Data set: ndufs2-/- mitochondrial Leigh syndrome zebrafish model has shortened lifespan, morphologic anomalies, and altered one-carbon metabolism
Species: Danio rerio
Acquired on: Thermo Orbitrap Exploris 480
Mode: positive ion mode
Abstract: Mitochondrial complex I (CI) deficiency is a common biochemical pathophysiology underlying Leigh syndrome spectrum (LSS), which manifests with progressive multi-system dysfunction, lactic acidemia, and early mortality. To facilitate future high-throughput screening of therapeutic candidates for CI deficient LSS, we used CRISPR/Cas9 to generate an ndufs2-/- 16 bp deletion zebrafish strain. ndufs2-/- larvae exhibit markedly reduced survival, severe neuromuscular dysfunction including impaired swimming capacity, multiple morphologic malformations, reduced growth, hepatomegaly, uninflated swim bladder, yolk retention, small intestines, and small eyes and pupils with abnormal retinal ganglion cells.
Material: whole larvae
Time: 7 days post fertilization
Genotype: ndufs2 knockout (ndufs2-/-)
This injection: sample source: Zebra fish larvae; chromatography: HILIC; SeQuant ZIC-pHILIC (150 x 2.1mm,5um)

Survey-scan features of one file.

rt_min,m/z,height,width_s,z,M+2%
3.24,295.166,1.5e5,81,-,-
3.24,275.278,1.1e5,93,-,-
3.24,796.623,1.0e5,7,-,-
3.24,858.527,9.5e4,20,-,-
3.24,252.110,9.1e4,33,-,-
3.24,720.546,8.6e4,20,-,-
3.24,813.548,8.4e4,13,-,-
3.24,267.135,8.3e4,10,-,-
3.27,178.108,1.7e6,46,-,-
3.27,83.061,2.7e5,102,-,-
3.27,153.139,1.3e5,61,-,-
3.27,207.160,1.3e5,143,-,-
3.29,280.105,3.1e5,67,-,-
3.29,88.051,2.1e5,97,-,-
3.29,314.182,1.0e5,37,-,-
3.29,172.097,1.0e5,31,-,-
3.29,127.123,1.0e5,106,-,-
3.31,117.103,1.0e5,37,-,-
3.31,95.061,8.6e4,47,-,-
3.34,761.572,1.5e5,9,-,-
3.34,797.531,1.4e5,134,-,-
3.39,174.128,2.6e5,147,-,-
3.39,800.551,2.5e5,104,-,-
3.39,183.150,1.1e5,54,-,-
3.39,852.556,1.0e5,17,-,-
3.39,438.380,9.4e4,29,-,-
3.39,706.586,9.3e4,19,-,-
3.39,723.517,9.1e4,20,-,-
3.39,146.981,8.7e4,10,-,-
3.41,810.603,1.2e6,16,-,-
3.41,214.092,3.5e5,89,-,-
3.41,194.154,1.1e5,80,-,-
3.41,796.623,1.0e5,33,-,-
3.43,274.275,6.4e5,113,-,-
3.43,760.610,4.4e5,41,1,-
3.43,761.613,2.4e5,37,-,-
3.43,318.301,2.2e5,39,-,-
3.43,816.706,2.0e5,39,-,-
3.43,764.600,1.8e5,51,-,-
3.43,806.596,1.2e5,11,-,-
3.43,844.656,1.1e5,71,-,-
3.43,268.133,1.0e5,34,-,-
3.43,776.619,1.0e5,7,-,-
3.43,787.569,1.0e5,19,-,-
3.43,272.186,9.8e4,48,-,-
3.43,787.670,9.7e4,50,-,-
3.43,846.542,9.3e4,29,-,-
3.43,189.096,9.3e4,19,-,-
3.43,226.776,9.2e4,77,-,-
3.43,690.564,9.0e4,26,-,-
3.43,189.124,8.8e4,14,-,-
3.43,685.205,8.5e4,30,-,-
3.43,261.190,8.5e4,11,-,-
3.43,718.596,8.2e4,23,-,-
3.46,84.622,1.1e6,40,-,-
3.46,84.510,5.2e5,29,-,-
3.46,213.099,5.1e5,100,1,-
3.46,166.098,2.8e5,91,-,-
3.46,770.511,2.8e5,126,-,-
3.46,796.527,2.6e5,66,-,-
3.46,332.332,2.6e5,13,-,-
3.46,100.087,2.4e5,70,-,-
3.46,760.616,2.4e5,6,1,-
3.46,304.301,2.4e5,30,-,-
3.46,248.171,2.1e5,101,-,-
3.46,972.679,1.8e5,46,-,-
3.46,145.098,1.8e5,67,-,-
3.46,289.176,1.7e5,77,-,-
3.46,820.528,1.5e5,30,-,-
3.46,207.125,1.4e5,127,-,-
3.46,801.687,1.3e5,53,-,-
3.46,823.607,1.2e5,44,-,-
3.46,204.087,1.1e5,31,-,-
3.46,1017.660,9.8e4,10,-,-
3.46,316.213,9.3e4,33,-,-
3.48,761.568,2.0e5,26,-,-
3.48,310.202,1.3e5,143,-,-
3.48,790.609,1.1e5,71,-,-
3.48,817.628,9.6e4,56,-,-
3.50,216.135,1.3e5,54,-,-
3.50,114.055,1.3e5,56,-,-
3.53,172.117,1.5e5,93,-,-
3.53,155.155,1.4e5,36,-,-
3.53,744.496,1.1e5,41,-,-
3.53,780.592,1.0e5,40,-,-
3.53,232.145,9.7e4,19,-,-
3.53,800.618,9.5e4,30,-,-
3.55,726.562,1.0e5,70,-,-
3.58,844.527,6.1e5,56,-,-
3.58,210.080,5.9e5,106,-,-
3.58,260.186,5.9e5,60,1,-
3.58,760.564,3.4e5,43,1,-
3.58,827.578,1.3e5,71,-,-
3.58,704.561,1.2e5,29,-,-
3.58,330.228,1.1e5,56,-,-
3.58,355.369,1.0e5,36,-,-
3.58,866.639,8.5e4,31,-,-
3.58,802.689,8.4e4,10,-,-
3.60,799.546,1.1e6,133,1,8
3.60,815.703,3.6e5,53,-,-
3.60,971.676,3.6e5,46,-,-
3.60,236.079,3.3e5,74,-,-
3.60,231.171,2.8e5,80,-,-
3.60,303.200,1.5e5,130,-,-
3.60,332.244,1.4e5,61,-,-
3.60,213.124,1.3e5,81,-,-
3.60,210.088,1.3e5,109,-,-
3.60,151.062,1.2e5,60,-,-
3.60,737.581,1.1e5,57,-,-
3.60,812.559,1.1e5,80,-,-
3.60,219.080,1.1e5,76,-,-
3.60,716.561,9.8e4,14,-,-
3.60,893.660,9.2e4,54,-,-
3.60,731.543,8.2e4,10,-,-
3.62,167.080,1.9e5,91,-,-
3.62,290.270,1.3e5,114,-,-
3.65,157.134,4.8e5,56,-,-
3.65,822.543,1.1e5,30,-,-
3.65,804.592,1.1e5,47,-,-
3.65,847.675,1.1e5,48,-,-
3.65,828.613,1.0e5,16,-,-
3.65,873.562,1.0e5,94,-,-
3.65,806.596,1.0e5,10,-,-
3.65,776.618,9.7e4,9,-,-
3.67,125.108,2.5e5,101,-,-
3.67,784.527,1.1e5,46,-,-
3.67,570.459,8.0e4,44,-,-
3.69,202.181,9.8e5,26,1,-
3.69,124.087,8.5e5,66,-,-
3.69,206.103,7.7e5,48,-,-
3.69,238.058,5.8e5,37,-,-
3.69,84.510,4.3e5,13,-,-
3.69,114.092,3.9e5,103,-,-
3.69,332.219,3.4e5,14,-,-
3.69,267.143,2.6e5,56,-,-
3.69,181.029,2.6e5,34,-,-
3.69,131.082,2.5e5,113,-,-
3.69,377.147,2.2e5,66,-,-
3.69,186.113,1.9e5,79,-,-
3.69,137.046,1.8e5,39,-,-
3.69,280.116,1.7e5,30,-,-
3.69,227.176,1.4e5,16,-,-
3.69,97.076,1.2e5,27,-,-
3.69,703.549,8.6e4,7,-,-
3.69,267.135,8.4e4,11,-,-
3.69,193.002,8.2e4,60,-,-
3.72,89.071,1.2e6,106,-,-
3.72,88.076,9.7e5,30,-,-
3.72,184.145,9.4e5,59,1,-
3.72,101.071,2.7e5,9,-,-
3.72,208.047,2.3e5,27,-,-
3.72,254.161,1.1e5,73,-,-
3.72,858.528,1.1e5,70,-,-
3.72,270.149,1.1e5,50,-,-
3.72,791.565,1.0e5,51,-,-
3.74,302.197,8.8e5,130,-,-
3.74,148.134,2.6e5,7,-,-
3.74,235.112,1.4e5,10,-,-
3.74,253.094,1.3e5,26,-,-
3.74,310.223,1.2e5,14,-,-
3.74,295.166,9.8e4,14,-,-
3.74,482.406,9.5e4,53,-,-
3.77,165.114,9.5e5,17,-,-
3.77,146.981,1.0e5,9,-,-
3.77,117.103,9.3e4,47,-,-
3.77,155.082,9.2e4,47,-,-
3.77,838.609,8.9e4,36,-,-
3.77,176.074,8.5e4,34,-,-
3.79,279.094,3.6e5,202,-,-
3.79,226.119,1.2e5,38,-,-
3.81,250.052,4.6e5,114,-,-
3.81,760.565,3.1e5,13,-,-
3.81,158.154,2.6e5,47,-,-
3.81,327.338,2.3e5,67,-,-
3.81,275.143,1.8e5,19,-,-
3.81,224.042,1.7e5,31,-,-
3.81,846.544,1.1e5,29,-,-
3.81,358.208,1.0e5,28,-,-
3.81,232.130,9.6e4,11,-,-
3.81,276.014,9.6e4,30,-,-
3.84,208.170,2.7e5,146,-,-
3.84,826.574,2.4e5,50,-,-
3.84,772.527,2.3e5,71,1,-
3.84,148.097,2.3e5,19,-,-
3.84,251.103,2.1e5,43,-,-
3.84,249.127,2.0e5,14,-,-
3.84,226.181,1.9e5,60,-,-
3.84,217.105,1.8e5,39,-,-
3.84,169.134,1.7e5,54,-,-
3.84,153.064,1.5e5,79,-,-
3.84,263.140,9.7e4,10,-,-
3.84,156.043,9.2e4,43,-,-
3.84,261.131,8.9e4,50,-,-
3.84,115.087,8.0e4,16,-,-
3.86,872.559,1.8e5,68,-,-
3.86,279.098,1.4e5,30,-,-
3.86,279.156,9.6e4,33,-,-
3.86,874.502,9.0e4,54,-,-
3.91,115.123,5.8e5,44,-,-
3.91,84.510,3.6e5,24,-,-
3.91,824.559,1.5e5,67,-,-
3.91,801.544,9.1e4,26,-,-
3.91,94.045,8.7e4,14,-,-
3.91,904.594,8.7e4,11,-,-
3.93,260.019,3.7e5,36,-,-
3.93,725.558,1.9e5,83,-,-
3.93,822.543,9.7e4,34,-,-
3.93,838.634,8.4e4,20,-,-
3.96,760.610,2.3e5,26,1,-
3.96,191.118,1.3e5,46,-,-
3.96,758.224,1.1e5,39,-,-
3.96,180.052,1.1e5,34,-,-
3.96,685.204,9.4e4,60,1,-
3.98,234.078,3.2e5,119,-,-
3.98,244.045,2.3e5,41,-,-
3.98,217.155,1.7e5,26,-,-
4.00,84.510,2.7e5,10,-,-
4.00,200.184,1.0e5,38,-,-
4.10,150.113,1.3e6,11,-,-
4.12,207.018,9.2e4,51,-,-
4.15,786.602,1.4e6,17,-,-
4.15,247.174,5.8e5,134,-,-
4.15,96.922,1.5e5,76,-,-
4.15,262.055,9.9e4,30,-,-
4.19,84.510,2.1e5,13,-,-
4.24,112.896,1.3e5,61,-,-
4.24,172.095,1.3e5,16,-,-
4.26,188.201,9.1e5,47,-,-
4.26,136.062,4.3e5,47,-,-
4.26,856.502,1.2e5,60,-,-
4.26,224.078,1.1e5,34,-,-
4.29,319.137,1.2e5,44,-,-
4.29,840.527,1.2e5,60,-,-
4.34,189.205,1.2e5,50,-,-
4.46,770.571,1.3e5,19,-,-
4.50,247.167,1.5e6,117,-,-
4.50,143.118,2.7e5,51,-,-
4.53,244.155,1.7e6,17,1,-
4.53,524.372,3.2e5,7,-,-
4.53,170.118,2.1e5,27,-,-
4.53,171.126,1.4e5,100,-,-
4.53,201.124,1.4e5,13,-,-
4.53,170.131,1.1e5,39,-,-
4.55,266.139,1.5e6,13,1,-
4.55,172.120,2.9e5,19,-,-
4.55,761.304,1.6e5,27,-,-
4.55,282.132,8.7e4,34,-,-
4.57,111.092,6.4e5,94,-,-
4.57,164.092,2.0e5,24,-,-
4.57,203.139,1.7e5,13,-,-
4.57,760.568,1.2e5,10,-,-
4.57,311.182,8.4e4,17,-,-
4.57,170.166,8.0e4,14,-,-
4.60,196.108,5.1e5,6,-,-
4.60,673.112,2.5e5,9,-,-
4.60,657.138,1.2e5,10,-,-
4.62,356.038,1.1e6,53,1,9
4.62,340.064,9.1e5,56,1,-
4.62,614.177,7.1e5,6,-,-
4.62,592.194,5.7e5,6,-,-
4.62,188.129,2.0e5,13,-,-
4.62,529.170,1.6e5,30,-,-
4.62,1077.661,1.6e5,14,-,-
4.62,689.086,1.3e5,11,-,-
4.62,84.510,1.2e5,30,-,-
4.62,180.102,1.1e5,20,-,-
4.62,148.043,1.0e5,17,-,-
4.62,190.108,1.0e5,19,-,-
4.65,635.156,7.0e5,29,1,-
4.65,651.130,4.0e5,19,1,-
4.65,288.181,3.9e5,20,1,-
4.65,236.072,3.7e5,9,-,-
4.65,372.012,3.4e5,13,-,-
4.65,541.265,2.1e5,24,-,-
4.65,320.085,1.8e5,14,-,-
4.65,761.457,1.4e5,26,-,-
4.65,336.060,1.4e5,20,-,-
4.65,278.081,1.3e5,21,-,-
4.65,762.308,1.0e5,24,-,-
4.65,409.159,8.8e4,7,-,-
4.65,172.097,8.0e4,20,-,-
4.67,236.074,1.0e6,6,-,-
4.67,326.208,2.2e5,54,-,-
4.67,174.076,1.9e5,41,-,-
4.67,868.309,1.7e5,30,-,-
4.67,236.086,1.5e5,20,-,-
4.67,208.118,9.4e4,49,-,-
4.67,654.393,9.4e4,16,-,-
4.69,336.054,1.1e6,24,1,-
4.69,159.028,9.4e5,4,-,-
4.69,236.081,8.5e5,14,1,103
4.69,236.067,3.5e5,11,-,-
4.69,233.150,2.1e5,20,-,-
4.69,166.087,1.8e5,50,-,-
4.69,236.095,1.7e5,10,-,-
4.69,291.085,1.3e5,14,-,-
4.69,930.248,1.3e5,21,-,-
4.69,278.077,1.1e5,16,-,-
4.69,257.150,1.1e5,9,-,-
4.69,631.146,8.6e4,9,-,-
4.69,394.068,8.5e4,19,-,-
4.69,175.090,8.4e4,50,-,-
4.72,313.126,1.0e6,21,1,-
4.72,319.079,4.8e5,24,-,-
4.72,335.053,3.7e5,24,-,-
4.72,275.111,2.8e5,21,-,-
4.72,615.180,2.0e5,21,-,-
4.72,219.065,1.1e5,19,-,-
4.72,230.141,1.1e5,13,-,-
4.72,629.139,1.0e5,11,-,-
4.72,553.140,9.8e4,9,-,-
4.72,167.070,9.2e4,21,-,-
4.72,788.608,8.0e4,11,-,-
4.72,300.167,8.0e4,11,-,-
4.74,195.099,1.7e6,6,-,-
4.74,254.089,1.5e6,19,1,-
4.74,220.083,5.9e5,4,-,-
4.74,219.071,5.6e5,20,-,-
4.74,139.059,2.9e5,14,-,-
4.74,207.076,2.6e5,14,-,-
4.74,613.161,2.5e5,17,-,-
4.74,180.052,2.3e5,11,-,-
4.74,124.087,2.1e5,46,-,-
4.74,1181.377,1.8e5,9,-,-
4.74,101.107,1.8e5,31,-,-
4.74,193.060,1.4e5,19,-,-
4.74,192.052,1.3e5,17,-,-
4.74,392.255,1.3e5,23,-,-
4.74,121.040,1.2e5,9,-,-
4.74,209.080,1.0e5,19,-,-
4.74,218.064,8.6e4,17,-,-
4.74,908.266,8.6e4,17,-,-
4.74,380.257,8.5e4,30,-,-
4.74,219.076,8.4e4,10,-,-
4.76,210.134,1.6e6,19,1,-
4.76,279.086,1.1e6,21,1,-
4.76,210.063,4.2e5,20,-,-
4.76,320.086,2.2e5,27,-,-
4.76,608.218,1.4e5,13,-,-
4.76,290.197,1.4e5,24,-,-
4.76,417.174,1.3e5,13,-,-
4.76,214.119,1.1e5,14,-,-
4.76,814.634,1.0e5,6,-,-
4.76,290.172,9.4e4,11,-,-
4.76,162.059,9.0e4,10,-,-
4.79,275.161,1.4e6,20,1,-
4.79,196.109,1.3e6,16,-,-
4.79,236.082,1.2e6,19,-,-
4.79,296.105,7.4e5,19,-,-
4.79,278.094,5.4e5,16,-,-
4.79,534.189,2.4e5,6,-,-
4.79,296.108,2.3e5,23,-,-
4.79,278.097,1.4e5,10,-,-
4.79,454.120,1.3e5,14,-,-
4.79,106.050,1.3e5,54,-,-
4.79,84.081,1.1e5,30,-,-
4.81,220.083,1.7e6,6,1,-
4.81,629.147,1.0e6,21,1,-
4.81,278.085,4.9e5,16,-,-
4.81,236.085,3.9e5,17,-,-
4.81,224.126,3.8e5,19,-,-
4.81,432.138,2.8e5,16,-,-
4.81,268.133,2.0e5,36,-,-
4.81,126.066,1.3e5,30,-,-
4.84,295.067,5.3e5,17,-,-
4.84,129.103,3.2e5,52,-,-
4.84,136.022,2.6e5,6,-,-
4.84,258.060,1.6e5,16,-,-
4.84,226.776,1.6e5,23,-,-
4.84,180.088,1.3e5,19,-,-
4.84,311.147,1.0e5,19,-,-
4.86,610.185,1.9e5,60,-,-
4.86,237.085,1.9e5,14,-,-
4.86,204.029,1.8e5,14,-,-
4.86,188.055,1.5e5,14,-,-
4.86,772.275,1.4e5,40,-,-
4.86,197.112,1.2e5,19,-,-
4.86,88.022,9.2e4,24,-,-
4.88,239.091,1.6e6,9,1,-
4.88,273.085,1.3e6,14,1,-
4.88,138.043,1.1e6,16,-,-
4.88,157.170,2.8e5,46,-,-
4.88,346.223,2.1e5,13,-,-
4.88,236.089,2.1e5,20,-,-
4.88,378.090,1.4e5,20,-,-
4.88,495.134,9.5e4,26,-,-
4.88,236.097,8.1e4,14,-,-
4.91,276.181,1.7e6,19,1,-
4.91,533.186,1.5e6,14,1,-
4.91,296.147,1.3e6,16,1,-
4.91,274.166,7.8e5,14,1,-
4.91,555.156,2.2e5,14,-,-
4.91,318.076,1.6e5,21,-,-
4.91,571.142,1.6e5,17,-,-
4.91,178.073,1.4e5,16,-,-
4.91,277.047,1.3e5,17,-,-
4.91,164.057,1.3e5,16,-,-
4.91,195.076,1.1e5,11,-,-
4.91,425.142,9.6e4,7,-,-
4.91,167.057,9.4e4,20,-,-
